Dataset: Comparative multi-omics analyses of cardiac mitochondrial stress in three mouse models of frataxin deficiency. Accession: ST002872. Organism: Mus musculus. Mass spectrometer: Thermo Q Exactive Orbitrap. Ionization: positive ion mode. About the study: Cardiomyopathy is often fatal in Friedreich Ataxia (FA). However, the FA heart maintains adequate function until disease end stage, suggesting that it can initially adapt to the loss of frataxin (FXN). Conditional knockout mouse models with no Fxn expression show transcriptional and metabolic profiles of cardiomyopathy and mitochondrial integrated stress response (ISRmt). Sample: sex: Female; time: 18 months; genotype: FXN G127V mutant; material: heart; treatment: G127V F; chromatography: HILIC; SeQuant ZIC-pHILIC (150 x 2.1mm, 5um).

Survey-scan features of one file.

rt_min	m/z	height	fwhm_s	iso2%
6.49	100.526	5.4e4	14	-
6.49	112.087	5.4e4	20	-
6.49	91.023	5.0e4	15	-
6.49	121.541	4.2e4	15	-
6.49	208.101	4.0e4	12	-
6.49	160.133	4.0e4	12	-
6.49	191.081	3.5e4	82	-
6.49	151.056	3.2e4	8	-
6.51	104.107	2.7e5	15	-
6.51	184.068	1.2e5	20	-
6.51	200.045	1.1e5	22	-
6.51	183.073	7.9e4	22	-
6.51	158.165	7.1e4	34	-
6.51	132.057	6.8e4	15	-
6.51	222.149	5.1e4	28	-
6.51	74.071	5.0e4	18	-
6.51	245.090	4.9e4	23	-
6.51	153.102	4.3e4	53	-
6.51	114.128	4.0e4	20	-
6.51	94.045	3.9e4	17	-
6.51	109.532	3.8e4	13	-
6.51	201.132	3.5e4	23	-
6.51	200.176	3.4e4	12	-
6.51	199.144	3.3e4	19	-
6.51	217.104	3.2e4	17	-
6.53	178.086	4.4e5	14	-
6.53	260.067	3.2e5	24	-
6.53	244.035	1.9e5	26	-
6.53	181.039	1.7e5	26	-
6.53	165.114	9.8e4	27	-
6.53	176.139	5.8e4	38	-
6.53	202.078	5.4e4	20	-
6.53	101.107	5.0e4	24	-
6.53	190.123	4.6e4	26	-
6.53	252.108	4.4e4	24	-
6.53	204.027	4.1e4	24	-
6.55	182.081	2.7e5	17	-
6.55	164.107	4.7e4	20	-
6.55	157.109	4.4e4	24	-
6.55	263.041	4.2e4	20	-
